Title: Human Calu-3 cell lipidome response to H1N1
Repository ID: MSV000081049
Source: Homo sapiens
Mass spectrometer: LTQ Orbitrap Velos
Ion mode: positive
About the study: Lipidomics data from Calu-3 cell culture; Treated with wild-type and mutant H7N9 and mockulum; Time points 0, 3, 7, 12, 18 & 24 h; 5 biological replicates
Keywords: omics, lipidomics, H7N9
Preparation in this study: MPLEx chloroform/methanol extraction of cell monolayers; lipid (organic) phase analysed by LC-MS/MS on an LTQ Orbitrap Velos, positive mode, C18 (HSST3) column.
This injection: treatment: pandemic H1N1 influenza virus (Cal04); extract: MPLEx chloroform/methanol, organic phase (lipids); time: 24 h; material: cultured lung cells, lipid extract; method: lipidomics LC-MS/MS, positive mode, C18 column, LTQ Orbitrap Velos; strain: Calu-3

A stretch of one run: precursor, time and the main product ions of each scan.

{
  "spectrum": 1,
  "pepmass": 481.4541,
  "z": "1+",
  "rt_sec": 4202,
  "mzs": [95.0842, 96.0874, 97.0998, 98.1031, 109.0997, 111.1154, 112.1184, 121.0998, 123.1150, 135.1155, 137.1303, 143.1872, 155.1405, 165.1612, 183.1717, 201.1813, 241.2103, 255.2275, 303.8177, 321.7823, 475.9447],
  "intensities": [100, 8, 83, 23, 66, 27, 14, 6, 20, 4, 9, 3, 9, 4, 17, 6, 6, 22, 3, 3, 4]
}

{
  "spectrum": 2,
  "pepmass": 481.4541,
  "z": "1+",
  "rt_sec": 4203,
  "mzs": [127.0914, 135.1082, 140.1682, 141.0502, 145.1264, 150.1330, 163.1046, 169.1406, 183.0682, 192.0885, 197.8608, 211.1639, 225.2695, 251.1803, 252.2981, 281.3078, 299.2153, 308.2911, 355.2817, 463.5222, 469.1335, 470.2622],
  "intensities": [16, 16, 23, 17, 21, 32, 19, 20, 19, 18, 39, 69, 23, 30, 19, 22, 19, 29, 42, 100, 12, 24]
}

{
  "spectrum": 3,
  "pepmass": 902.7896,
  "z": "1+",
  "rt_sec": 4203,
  "mzs": [95.0845, 109.0999, 121.0995, 135.1152, 146.9799, 184.0706, 351.2273, 551.4951, 552.4979, 574.4757, 601.5044, 602.5036, 603.5214, 604.5179, 605.5259, 621.4797, 623.4915, 624.4995, 645.4749, 646.4791, 719.6193, 843.6165],
  "intensities": [13, 8, 7, 6, 7, 100, 7, 6, 10, 8, 10, 9, 23, 8, 8, 5, 6, 12, 10, 23, 6, 11]
}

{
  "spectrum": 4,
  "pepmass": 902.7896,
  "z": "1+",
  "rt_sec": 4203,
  "mzs": [573.6313, 574.6490, 575.5745, 597.5707, 599.6599, 600.7440, 601.5954, 602.6290, 603.6205, 604.5714, 605.6221, 621.5503, 623.5906, 625.6072, 645.5577, 646.5364, 647.6248, 649.6213, 843.7402, 867.9768, 884.9619, 885.8569],
  "intensities": [14, 11, 7, 10, 10, 8, 22, 25, 70, 17, 16, 87, 57, 20, 25, 22, 11, 10, 19, 9, 10, 100]
}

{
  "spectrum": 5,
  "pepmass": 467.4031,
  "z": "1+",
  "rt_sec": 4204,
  "mzs": [95.0843, 97.0999, 109.0997, 111.1155, 123.1152, 137.1304, 151.1454, 155.1407, 165.1625, 183.1710, 221.2230, 239.2332, 467.4022],
  "intensities": [97, 13, 39, 4, 16, 23, 3, 54, 3, 4, 3, 15, 100]
}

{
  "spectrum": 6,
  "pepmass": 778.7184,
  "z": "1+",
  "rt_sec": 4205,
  "mzs": [184.0705, 185.0742, 186.0754, 186.9753, 215.9176, 216.7533, 240.9758, 374.9417, 416.1124, 418.0805, 418.6896, 421.0412, 426.2253, 555.0745, 660.6637],
  "intensities": [100, 23, 11, 2, 2, 2, 2, 2, 2, 2, 2, 2, 2, 2, 2]
}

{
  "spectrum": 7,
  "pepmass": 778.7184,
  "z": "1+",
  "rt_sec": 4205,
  "mzs": [184.0379, 204.2447, 299.0130, 332.1863, 389.2944, 467.5393, 478.4803, 524.5779, 550.7153, 551.8030, 669.4459, 692.7620, 719.4512, 721.9059, 722.7769, 750.7003, 760.6301, 761.5995],
  "intensities": [85, 14, 40, 19, 12, 39, 31, 93, 88, 16, 32, 42, 32, 26, 32, 60, 100, 73]
}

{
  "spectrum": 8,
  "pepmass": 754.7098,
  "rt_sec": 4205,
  "mzs": [391.2745, 392.3278, 393.3834, 394.3311, 467.4627, 480.5070, 495.4280, 554.6210, 571.5579, 613.5612, 666.5648, 680.7169, 694.8477, 695.4517, 696.2014, 710.6382, 711.6342, 712.6941, 718.1077, 735.6964, 736.7635, 737.8452],
  "intensities": [16, 20, 15, 31, 9, 11, 13, 9, 21, 51, 13, 19, 16, 100, 11, 15, 14, 9, 11, 41, 78, 60]
}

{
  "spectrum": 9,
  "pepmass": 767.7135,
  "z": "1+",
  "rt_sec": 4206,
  "mzs": [311.3585, 325.1335, 363.2808, 427.1161, 455.2042, 481.5079, 523.0267, 551.2292, 558.3894, 584.7090, 611.7010, 613.4266, 621.9153, 641.8716, 643.7489, 669.7839, 685.4857, 708.5286, 724.7970, 726.0288, 749.9825, 750.7150],
  "intensities": [21, 22, 17, 13, 15, 15, 29, 14, 20, 16, 17, 13, 14, 12, 19, 86, 13, 13, 18, 12, 100, 79]
}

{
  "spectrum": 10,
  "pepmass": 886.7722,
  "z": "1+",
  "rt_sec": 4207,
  "mzs": [93.0684, 95.0843, 97.0999, 107.0842, 109.0997, 111.1153, 121.0995, 123.1152, 135.1149, 137.1304, 149.1302, 151.1460, 163.1457, 184.0704, 251.2334, 263.2329, 265.2487, 573.4778, 587.4944, 589.5098, 601.5101, 615.5250],
  "intensities": [8, 37, 14, 10, 25, 8, 24, 17, 22, 10, 14, 7, 9, 53, 16, 19, 20, 9, 96, 100, 76, 12]
}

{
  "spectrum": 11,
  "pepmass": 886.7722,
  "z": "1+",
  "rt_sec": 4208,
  "mzs": [184.1784, 549.8083, 573.7881, 581.8177, 587.6411, 589.6279, 601.6548, 603.5997, 604.4784, 605.5974, 615.6715, 630.7981, 631.8251, 651.0237, 657.7640, 659.7812, 804.0581, 828.8586, 851.0692, 869.1265, 870.0013, 884.4976],
  "intensities": [27, 52, 24, 35, 53, 85, 36, 57, 58, 44, 14, 38, 100, 14, 54, 24, 35, 50, 15, 27, 97, 24]
}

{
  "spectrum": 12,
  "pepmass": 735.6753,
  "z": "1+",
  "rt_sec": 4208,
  "mzs": [95.0843, 97.0999, 103.0740, 109.0998, 111.1154, 123.1153, 124.9982, 125.1309, 135.1148, 137.1304, 145.1198, 155.1411, 173.1510, 184.0705, 185.0741, 201.1821, 229.1767, 229.2135, 257.2437, 467.4028, 479.4376, 563.5345],
  "intensities": [10, 36, 6, 5, 20, 3, 2, 6, 2, 3, 3, 5, 68, 100, 14, 5, 2, 2, 24, 7, 4, 3]
}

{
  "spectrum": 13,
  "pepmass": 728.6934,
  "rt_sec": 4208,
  "mzs": [109.0998, 123.1480, 136.1505, 158.8773, 238.2605, 314.1063, 330.6941, 337.2691, 339.2845, 365.3022, 390.2712],
  "intensities": [3, 3, 3, 3, 3, 3, 3, 17, 100, 5, 14]
}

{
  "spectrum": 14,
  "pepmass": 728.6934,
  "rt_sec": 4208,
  "mzs": [339.3409, 364.2421, 390.2517, 397.3636, 399.3667, 406.4868, 428.2829, 471.3663, 539.3228, 588.8143, 632.8519, 640.6624, 652.1204, 668.5559, 669.4993, 670.7172, 698.9432, 700.5869, 709.7399, 710.7860, 711.7977, 713.0457],
  "intensities": [9, 12, 66, 6, 6, 6, 7, 7, 10, 7, 7, 10, 7, 16, 25, 11, 7, 7, 21, 100, 48, 15]
}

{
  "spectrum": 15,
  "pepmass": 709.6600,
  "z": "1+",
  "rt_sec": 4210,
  "mzs": [95.0844, 109.0995, 255.2283, 256.2316, 298.2677, 337.3401, 425.9101, 477.2912, 480.4701, 481.4732, 650.5144],
  "intensities": [5, 3, 100, 33, 3, 2, 2, 2, 42, 32, 2]
}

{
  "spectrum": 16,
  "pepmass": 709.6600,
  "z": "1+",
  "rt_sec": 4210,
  "mzs": [255.1928, 256.2951, 454.5517, 455.5379, 480.5254, 481.5640, 563.7626, 691.5084, 692.6111],
  "intensities": [62, 18, 6, 4, 100, 68, 2, 6, 5]
}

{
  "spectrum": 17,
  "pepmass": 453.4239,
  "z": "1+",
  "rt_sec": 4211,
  "mzs": [95.0843, 97.0999, 99.1163, 101.0474, 109.0997, 127.1099, 137.1303, 145.1212, 155.1409, 173.1506, 178.9359, 185.1515, 208.9465, 213.1817, 214.0544, 222.8742, 302.2529, 382.0847, 453.4241],
  "intensities": [48, 14, 12, 5, 18, 32, 15, 8, 62, 15, 7, 9, 6, 14, 6, 7, 6, 6, 100]
}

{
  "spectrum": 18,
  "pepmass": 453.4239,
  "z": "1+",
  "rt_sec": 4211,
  "mzs": [99.1305, 113.1405, 123.0745, 127.0770, 137.1656, 141.0654, 155.1530, 169.1150, 183.1680, 185.1640, 197.2343, 213.1674, 225.1753, 253.2369, 263.3280, 281.2679, 291.3222, 309.3178, 393.4702, 395.1245, 435.3400, 436.3843],
  "intensities": [55, 43, 12, 45, 10, 61, 54, 27, 39, 13, 42, 22, 48, 17, 42, 100, 21, 47, 8, 10, 24, 9]
}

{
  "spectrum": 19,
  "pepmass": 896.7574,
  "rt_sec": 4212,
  "mzs": [184.0755, 293.2241, 311.3001, 378.2732, 551.6616, 588.4079, 597.8115, 612.5498, 613.7085, 640.6950, 651.5244, 713.7047, 777.1805, 809.7113, 823.5975, 836.6254, 837.6333, 850.5106, 864.9785, 879.0350, 879.9407, 894.6934],
  "intensities": [6, 17, 7, 10, 100, 8, 6, 9, 7, 10, 10, 6, 12, 11, 8, 14, 23, 10, 8, 25, 17, 8]
}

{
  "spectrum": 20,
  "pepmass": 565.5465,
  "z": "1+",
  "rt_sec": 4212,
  "mzs": [93.0686, 95.0844, 96.0875, 97.0638, 97.1000, 98.1035, 109.0997, 110.1027, 111.1153, 112.1183, 121.0997, 122.1038, 123.1155, 135.1149, 137.1310, 182.8107, 281.2924, 282.2751, 309.3212, 310.3062, 320.2068, 462.3434],
  "intensities": [7, 100, 8, 6, 67, 11, 59, 6, 20, 7, 15, 8, 33, 19, 9, 5, 6, 74, 7, 72, 5, 5]
}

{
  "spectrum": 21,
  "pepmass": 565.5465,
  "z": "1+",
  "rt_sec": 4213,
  "mzs": [137.0046, 155.1179, 169.1649, 183.2086, 207.1794, 239.1726, 251.2004, 253.2882, 257.2616, 282.3493, 297.2281, 309.3026, 315.3178, 322.2081, 323.2773, 365.1903, 487.2903, 490.7035, 519.3332, 524.0569, 548.9393, 565.5439],
  "intensities": [3, 3, 4, 7, 2, 5, 4, 20, 3, 2, 4, 14, 3, 2, 3, 3, 2, 4, 4, 5, 2, 100]
}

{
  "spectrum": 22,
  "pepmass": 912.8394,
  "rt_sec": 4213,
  "mzs": [564.7761, 576.8852, 587.6021, 589.6652, 599.5879, 601.6023, 603.6635, 613.7131, 615.7082, 625.9836, 627.6548, 631.6680, 638.6077, 639.7667, 655.7039, 657.6985, 658.9757, 849.8241, 853.7095, 877.9890, 894.8379, 895.9557],
  "intensities": [6, 9, 11, 24, 16, 14, 50, 36, 13, 13, 10, 22, 8, 11, 8, 10, 8, 12, 11, 31, 24, 100]
}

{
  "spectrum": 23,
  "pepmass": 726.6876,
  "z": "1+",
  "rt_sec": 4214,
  "mzs": [364.1976, 407.3873, 416.7159, 454.6803, 467.6675, 539.7534, 544.2822, 559.9462, 573.5872, 631.8149, 642.8973, 691.6761],
  "intensities": [17, 71, 56, 60, 100, 46, 80, 25, 26, 94, 62, 42]
}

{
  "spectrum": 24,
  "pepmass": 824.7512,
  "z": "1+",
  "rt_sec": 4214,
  "mzs": [95.0843, 96.0875, 97.0999, 109.0997, 110.1031, 111.1151, 123.1151, 137.1302, 184.0704, 211.2026, 239.2336, 240.2363, 265.2487, 523.4640, 524.4670, 525.4696, 549.4783, 550.4822, 551.4861, 577.5095, 578.5137, 579.5165],
  "intensities": [52, 12, 21, 37, 14, 15, 23, 12, 70, 17, 15, 13, 14, 29, 91, 90, 31, 92, 100, 17, 75, 94]
}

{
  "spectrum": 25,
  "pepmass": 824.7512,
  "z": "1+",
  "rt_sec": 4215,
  "mzs": [496.5282, 497.5703, 522.7479, 523.6093, 524.5317, 525.5197, 549.5516, 550.5820, 551.5412, 552.5389, 553.5554, 577.5428, 578.5680, 579.5497, 607.5740, 765.7074, 806.8185, 807.7853],
  "intensities": [3, 2, 2, 32, 86, 85, 22, 76, 91, 13, 15, 16, 70, 100, 2, 4, 2, 34]
}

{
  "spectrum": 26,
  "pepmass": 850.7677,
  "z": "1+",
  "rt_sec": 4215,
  "mzs": [95.0845, 96.0875, 97.1000, 109.0997, 111.1159, 121.0991, 123.1153, 135.1147, 146.9801, 184.0705, 265.2487, 266.2520, 400.9922, 549.4797, 550.4818, 551.4866, 576.4982, 577.5060, 578.5113, 579.5153, 604.5272, 605.5319],
  "intensities": [22, 8, 15, 19, 9, 9, 10, 11, 12, 100, 16, 16, 15, 24, 74, 85, 20, 35, 19, 22, 16, 29]
}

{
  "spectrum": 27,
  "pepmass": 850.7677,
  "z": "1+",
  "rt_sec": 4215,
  "mzs": [537.5668, 538.5604, 549.5522, 550.5317, 551.5394, 552.5942, 553.6293, 565.6494, 566.6633, 575.5764, 576.5974, 577.5427, 578.5570, 579.5387, 603.5952, 604.5695, 605.6300, 791.6952, 833.0154, 833.8024],
  "intensities": [19, 27, 27, 79, 100, 4, 2, 3, 3, 5, 17, 41, 23, 30, 6, 27, 35, 3, 3, 37]
}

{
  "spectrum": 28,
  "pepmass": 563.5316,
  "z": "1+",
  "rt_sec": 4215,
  "mzs": [93.0684, 95.0843, 97.0999, 107.0838, 109.0998, 111.0794, 111.1154, 121.0994, 123.1151, 125.1308, 135.1149, 137.1305, 139.1093, 149.1303, 151.1458, 165.1610, 191.1767, 233.2219, 239.2343, 247.2384, 251.2335, 265.2485],
  "intensities": [7, 83, 100, 9, 53, 5, 46, 31, 29, 7, 32, 15, 4, 14, 9, 5, 4, 7, 9, 5, 8, 9]
}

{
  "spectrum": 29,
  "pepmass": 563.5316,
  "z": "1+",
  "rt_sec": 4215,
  "mzs": [121.0913, 135.1610, 149.0845, 205.2087, 207.2487, 233.2080, 237.2755, 239.2355, 252.2059, 265.3239, 289.3062, 299.2839, 307.2938, 308.1347, 313.3451, 321.3362, 323.2339, 327.2070, 489.5558, 490.5103, 507.5200, 563.5392],
  "intensities": [3, 6, 4, 2, 3, 11, 5, 11, 2, 14, 12, 8, 20, 3, 22, 9, 4, 7, 4, 3, 3, 100]
}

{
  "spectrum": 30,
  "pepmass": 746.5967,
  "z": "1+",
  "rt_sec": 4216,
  "mzs": [184.0015, 185.1078, 547.4290, 605.6707, 686.5168, 727.8033, 728.8870],
  "intensities": [100, 2, 2, 4, 2, 4, 3]
}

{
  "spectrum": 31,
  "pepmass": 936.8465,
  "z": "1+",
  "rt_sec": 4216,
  "mzs": [91.0532, 93.0687, 95.0844, 97.0999, 105.0688, 107.0844, 109.0998, 117.0682, 119.0841, 121.0995, 123.1154, 131.0837, 133.0995, 135.1150, 149.1307, 184.0704, 283.2590, 311.2899, 339.2861, 589.5107, 591.5255, 637.5133],
  "intensities": [15, 17, 39, 15, 13, 15, 27, 13, 19, 21, 13, 14, 14, 18, 12, 22, 56, 100, 12, 21, 30, 16]
}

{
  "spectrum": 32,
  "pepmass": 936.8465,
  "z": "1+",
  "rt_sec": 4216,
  "mzs": [258.1848, 305.2352, 311.2628, 601.9510, 615.3601, 619.7082, 637.6828, 641.7657, 654.6181, 655.6533, 677.2980, 680.7369, 683.5447, 684.9314, 705.3065, 753.6698, 866.7009, 878.7540, 892.9905, 917.9620, 918.8319, 919.6056],
  "intensities": [27, 16, 100, 15, 41, 15, 18, 22, 18, 35, 26, 18, 29, 49, 16, 31, 24, 31, 22, 45, 90, 23]
}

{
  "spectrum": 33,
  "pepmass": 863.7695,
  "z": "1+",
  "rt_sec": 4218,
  "mzs": [289.3498, 508.5094, 523.5089, 534.3918, 552.4404, 563.7174, 565.4850, 570.7797, 582.5240, 583.7141, 585.6427, 587.6521, 595.5699, 597.5542, 606.9375, 608.4590, 609.6431, 610.9375, 611.6119, 622.3585, 637.5920, 805.6532],
  "intensities": [24, 27, 19, 28, 47, 26, 28, 18, 26, 47, 73, 21, 36, 99, 20, 32, 100, 39, 46, 19, 26, 37]
}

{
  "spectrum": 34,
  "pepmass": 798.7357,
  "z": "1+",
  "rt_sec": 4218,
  "mzs": [184.0706, 279.1153, 440.3470, 495.5093, 496.5122, 523.5786, 524.4858, 525.6224, 529.5542, 539.3741, 547.4607, 551.5961, 552.6776, 553.5211, 579.4692, 700.5514, 725.5421, 738.5365, 739.5859, 755.8041, 780.8284, 781.5437],
  "intensities": [37, 4, 6, 5, 8, 38, 100, 81, 14, 4, 10, 22, 34, 63, 6, 8, 6, 15, 25, 22, 15, 4]
}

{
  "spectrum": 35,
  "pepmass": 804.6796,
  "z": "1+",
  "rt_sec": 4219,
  "mzs": [183.9893, 472.4662, 571.2726, 709.0366, 786.9785, 800.8346],
  "intensities": [100, 12, 11, 4, 20, 15]
}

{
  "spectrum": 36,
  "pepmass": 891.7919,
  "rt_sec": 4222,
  "mzs": [559.6393, 561.6121, 575.7874, 585.6333, 599.5357, 607.6119, 608.5739, 609.6893, 610.6356, 611.6614, 613.5621, 614.6235, 621.5957, 623.4637, 634.5590, 635.6271, 637.6324, 663.6733, 760.9041, 835.7012, 873.8329, 875.1439],
  "intensities": [21, 16, 25, 20, 16, 19, 17, 100, 14, 34, 30, 16, 18, 36, 20, 59, 21, 19, 15, 13, 17, 17]
}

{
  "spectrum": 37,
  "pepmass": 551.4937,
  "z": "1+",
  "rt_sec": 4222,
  "mzs": [93.0687, 95.0844, 96.0877, 97.1000, 98.1033, 107.0842, 109.0998, 110.1031, 111.1154, 112.1187, 121.0996, 122.1028, 123.1152, 124.1185, 135.1150, 136.1183, 137.1305, 149.1304, 150.1336, 151.1460, 239.2334, 551.4913],
  "intensities": [7, 100, 14, 30, 5, 7, 60, 10, 11, 2, 16, 7, 26, 5, 13, 6, 10, 5, 3, 3, 5, 10]
}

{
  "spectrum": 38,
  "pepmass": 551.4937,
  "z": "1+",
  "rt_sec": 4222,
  "mzs": [123.0753, 137.1232, 138.1331, 165.1306, 211.2362, 212.2179, 221.2403, 237.1576, 238.1963, 239.2784, 240.2900, 248.2223, 265.2659, 266.2187, 267.2646, 286.3032, 315.3163, 321.2865, 322.3789, 323.3333, 476.5581, 495.2096],
  "intensities": [14, 16, 5, 5, 26, 16, 8, 17, 18, 100, 10, 8, 29, 32, 32, 6, 7, 7, 7, 8, 6, 47]
}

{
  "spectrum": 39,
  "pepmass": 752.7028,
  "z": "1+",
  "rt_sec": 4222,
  "mzs": [165.1783, 183.1108, 221.2270, 264.1409, 279.1782, 327.1827, 357.1943, 364.3404, 378.3807, 383.3138, 482.5722, 496.5593, 502.5019, 568.7906, 624.4678, 640.7166, 694.2036, 694.9283, 697.6422, 734.7858, 735.3861, 750.2722],
  "intensities": [19, 21, 43, 18, 15, 17, 23, 39, 21, 26, 15, 29, 45, 46, 31, 22, 16, 100, 19, 48, 28, 56]
}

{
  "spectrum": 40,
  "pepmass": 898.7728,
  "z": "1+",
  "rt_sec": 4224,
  "mzs": [269.3116, 287.3040, 313.3304, 551.6182, 575.6016, 577.5645, 597.5466, 599.6345, 601.6764, 625.5602, 627.6475, 863.8306, 881.8262],
  "intensities": [3, 7, 3, 10, 4, 100, 4, 16, 3, 25, 2, 4, 74]
}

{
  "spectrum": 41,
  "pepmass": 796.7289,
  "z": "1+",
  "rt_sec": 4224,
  "mzs": [90.9766, 95.0843, 97.1003, 109.0997, 123.1143, 165.1590, 180.1067, 184.0707, 211.2020, 239.2331, 258.1531, 482.7712, 495.4343, 523.4643, 543.4466, 550.4444, 551.4951, 577.4707, 579.5239, 666.6697, 743.5258, 794.4569],
  "intensities": [3, 14, 5, 15, 7, 3, 3, 9, 4, 11, 3, 3, 19, 100, 3, 4, 53, 5, 12, 3, 3, 3]
}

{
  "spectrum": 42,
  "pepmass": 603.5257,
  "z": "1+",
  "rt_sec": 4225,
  "mzs": [93.0688, 95.0844, 97.0637, 97.1000, 107.0842, 109.0998, 111.0791, 111.1154, 121.0996, 123.1152, 135.1150, 137.1306, 139.1099, 149.1304, 151.1460, 153.1252, 163.1459, 165.1615, 177.1611, 247.2386, 265.2490, 603.5259],
  "intensities": [23, 100, 4, 54, 23, 67, 8, 24, 66, 28, 66, 11, 7, 32, 10, 7, 12, 10, 5, 22, 38, 60]
}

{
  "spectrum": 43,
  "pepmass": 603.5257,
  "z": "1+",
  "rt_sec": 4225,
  "mzs": [135.0731, 137.1537, 149.0576, 151.0973, 163.1451, 165.1879, 177.1907, 191.1640, 247.2152, 263.2121, 265.2103, 266.1647, 293.2528, 303.2029, 319.2401, 321.2969, 323.2805, 339.3246, 511.4941, 529.5580, 546.5739, 547.5468],
  "intensities": [6, 2, 6, 4, 4, 3, 2, 2, 23, 3, 100, 3, 2, 2, 2, 26, 2, 27, 2, 18, 3, 5]
}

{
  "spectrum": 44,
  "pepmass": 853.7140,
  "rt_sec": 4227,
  "mzs": [543.5640, 549.5394, 569.5839, 571.5330, 572.4414, 573.5266, 575.5295, 577.5385, 597.5269, 599.5476, 603.6407, 625.5388, 626.3055, 794.6465],
  "intensities": [2, 11, 2, 100, 2, 7, 7, 7, 68, 54, 4, 30, 2, 3]
}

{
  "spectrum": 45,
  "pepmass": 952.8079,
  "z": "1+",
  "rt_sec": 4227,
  "mzs": [91.0529, 93.0686, 95.0843, 97.0997, 105.0685, 107.0842, 109.0997, 119.0843, 121.0995, 131.0839, 133.0997, 135.1149, 145.0993, 149.1303, 265.2488, 266.2517, 339.2846, 603.5224, 604.5284, 605.5322, 652.5272, 653.5325],
  "intensities": [39, 35, 89, 30, 34, 29, 59, 32, 58, 38, 26, 48, 29, 30, 40, 27, 26, 32, 80, 57, 69, 100]
}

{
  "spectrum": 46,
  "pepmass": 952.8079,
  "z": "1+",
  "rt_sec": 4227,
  "mzs": [339.2853, 340.3875, 464.5349, 548.6010, 574.5829, 601.5646, 604.7121, 605.6826, 630.8106, 652.5527, 653.6506, 655.6307, 669.5833, 671.7345, 678.2393, 679.7156, 801.2228, 892.8802, 917.9841, 933.9646, 935.0768, 935.8651],
  "intensities": [4, 3, 3, 11, 4, 5, 8, 11, 4, 10, 20, 3, 3, 3, 5, 3, 5, 4, 9, 7, 14, 100]
}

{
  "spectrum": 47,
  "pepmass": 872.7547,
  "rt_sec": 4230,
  "mzs": [184.0909, 271.1933, 339.7407, 361.2889, 506.9853, 532.8033, 551.3609, 552.3767, 560.7280, 576.7952, 627.6709, 659.4042, 673.9320, 854.2841, 855.7458],
  "intensities": [22, 10, 57, 47, 25, 52, 27, 22, 69, 25, 28, 53, 58, 69, 100]
}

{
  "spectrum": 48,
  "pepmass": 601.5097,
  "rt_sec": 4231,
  "mzs": [93.0688, 95.0844, 97.1001, 107.0843, 109.0999, 111.1155, 121.0997, 123.1153, 133.0995, 135.1151, 137.1307, 147.1149, 149.1305, 151.1461, 161.1304, 163.1460, 175.1457, 247.2387, 263.2335, 265.2492, 545.4860, 601.5114],
  "intensities": [24, 100, 32, 22, 66, 15, 49, 37, 14, 44, 17, 11, 26, 11, 12, 18, 10, 11, 29, 22, 10, 94]
}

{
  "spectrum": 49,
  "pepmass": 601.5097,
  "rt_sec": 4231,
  "mzs": [135.0479, 149.0736, 161.1408, 163.0886, 175.1695, 177.2133, 189.0847, 245.1899, 247.2070, 263.2095, 265.2001, 301.2292, 319.2723, 321.3322, 335.2521, 337.2784, 339.2821, 503.4615, 509.5197, 527.5242, 545.5234, 583.5282],
  "intensities": [9, 10, 7, 12, 8, 7, 7, 28, 15, 55, 61, 8, 100, 21, 7, 18, 42, 7, 22, 70, 78, 19]
}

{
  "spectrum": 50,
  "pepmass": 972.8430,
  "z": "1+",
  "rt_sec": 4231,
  "mzs": [440.1925, 587.2718, 623.4794, 630.6306, 633.9314, 663.9799, 690.6807, 711.8041, 715.7251, 718.4641, 719.1997, 884.9287, 909.9495, 911.6484, 914.9745, 928.1674, 930.9172, 937.1462, 940.5641, 954.1254, 954.8088, 956.0739],
  "intensities": [29, 28, 27, 27, 37, 26, 34, 30, 26, 32, 62, 29, 76, 32, 37, 34, 47, 36, 33, 100, 32, 26]
}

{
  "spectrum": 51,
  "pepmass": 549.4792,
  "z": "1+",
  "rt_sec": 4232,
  "mzs": [93.0688, 95.0844, 97.1000, 107.0841, 109.0998, 111.1154, 121.0995, 123.1152, 135.1150, 137.1306, 139.1099, 149.1303, 151.1460, 163.1458, 211.2024, 219.2075, 237.2180, 239.2334, 247.2383, 265.2488, 313.2690, 549.4799],
  "intensities": [5, 45, 20, 6, 32, 10, 21, 20, 21, 12, 4, 9, 5, 4, 8, 8, 11, 9, 3, 8, 4, 100]
}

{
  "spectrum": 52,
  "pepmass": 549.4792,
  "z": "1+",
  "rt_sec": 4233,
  "mzs": [121.0390, 123.1520, 125.1559, 135.0551, 137.0557, 149.1265, 151.1669, 163.1698, 165.1890, 211.1471, 219.1617, 221.2336, 237.1813, 239.1491, 247.2416, 265.2189, 285.2350, 293.2026, 311.3171, 313.2617, 321.2585, 475.5711],
  "intensities": [9, 9, 4, 16, 15, 9, 5, 5, 5, 32, 24, 5, 66, 43, 14, 66, 15, 15, 4, 100, 13, 12]
}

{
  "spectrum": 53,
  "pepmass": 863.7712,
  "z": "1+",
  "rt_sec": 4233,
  "mzs": [293.2013, 311.2452, 313.3246, 535.4894, 536.8419, 551.5470, 563.5773, 564.5237, 565.5481, 575.5535, 576.5980, 578.6641, 589.5884, 590.5498, 591.7123, 592.6259, 603.5541, 604.6965, 609.6179, 621.6218, 845.8824, 846.8689],
  "intensities": [6, 8, 5, 40, 6, 17, 68, 100, 4, 16, 18, 9, 6, 6, 10, 27, 18, 42, 14, 9, 12, 38]
}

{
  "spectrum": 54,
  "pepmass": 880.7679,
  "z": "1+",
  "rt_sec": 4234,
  "mzs": [184.0159, 571.5723, 572.5131, 575.5718, 576.5692, 577.6407, 578.6293, 595.5633, 597.5607, 598.5334, 599.5466, 600.5393, 601.6680, 602.6022, 603.6580, 623.5422, 624.5474, 625.5863, 626.5465, 651.6128, 652.5492],
  "intensities": [9, 4, 3, 10, 9, 5, 5, 3, 100, 91, 55, 59, 6, 7, 3, 55, 62, 21, 23, 3, 4]
}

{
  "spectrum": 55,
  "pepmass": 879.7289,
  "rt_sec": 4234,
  "mzs": [571.4868, 575.5383, 577.5823, 578.6035, 595.5522, 597.5298, 598.5601, 599.5546, 600.6379, 601.5695, 623.5466, 624.5234, 625.5603, 651.6860, 820.7051],
  "intensities": [4, 9, 8, 3, 3, 100, 10, 55, 6, 6, 61, 5, 23, 3, 3]
}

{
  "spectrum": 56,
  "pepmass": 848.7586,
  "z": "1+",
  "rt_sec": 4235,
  "mzs": [93.0687, 95.0843, 97.1000, 107.0838, 109.0997, 111.1154, 121.0996, 123.1152, 135.1150, 137.1306, 149.1305, 237.2170, 239.2332, 263.2325, 265.2488, 313.2698, 547.4655, 549.4797, 551.4945, 575.4951, 577.5109, 603.5248],
  "intensities": [3, 22, 9, 3, 15, 4, 9, 12, 9, 5, 3, 4, 13, 7, 10, 7, 7, 56, 41, 100, 42, 16]
}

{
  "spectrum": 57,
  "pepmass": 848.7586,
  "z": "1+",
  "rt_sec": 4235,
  "mzs": [313.2915, 523.6005, 547.5464, 549.5258, 551.5787, 575.5281, 577.5846, 603.6691, 605.6352, 831.7720],
  "intensities": [2, 4, 7, 65, 60, 100, 66, 20, 2, 19]
}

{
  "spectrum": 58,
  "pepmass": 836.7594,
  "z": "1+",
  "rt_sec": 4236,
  "mzs": [189.0455, 213.1340, 311.3287, 421.3593, 509.5737, 535.5352, 536.6913, 538.5155, 564.3433, 595.5775, 609.6394, 691.8768, 776.6372, 778.7876, 779.7258, 813.7601, 819.2748],
  "intensities": [13, 5, 26, 11, 100, 18, 9, 8, 27, 12, 21, 10, 20, 10, 8, 13, 23]
}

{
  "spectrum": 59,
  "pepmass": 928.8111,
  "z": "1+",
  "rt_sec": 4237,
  "mzs": [91.0531, 93.0688, 95.0844, 96.0877, 97.1001, 105.0684, 107.0842, 109.0998, 110.1035, 119.0843, 121.0996, 122.1030, 123.1152, 133.0994, 135.1150, 136.1186, 149.1302, 151.1458, 163.1458, 184.0710, 628.5288, 629.5351],
  "intensities": [12, 33, 100, 30, 32, 11, 29, 58, 15, 10, 52, 18, 29, 17, 38, 12, 18, 10, 10, 25, 11, 16]
}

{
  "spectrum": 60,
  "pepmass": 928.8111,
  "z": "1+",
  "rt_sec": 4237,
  "mzs": [599.5555, 600.5842, 601.5475, 602.5681, 603.6053, 604.5694, 605.6187, 625.5549, 627.5518, 628.5953, 629.5729, 630.5820, 631.6047, 647.5519, 893.9467, 910.8549, 911.8160],
  "intensities": [3, 4, 8, 10, 14, 9, 10, 3, 9, 25, 29, 12, 12, 4, 8, 13, 100]
}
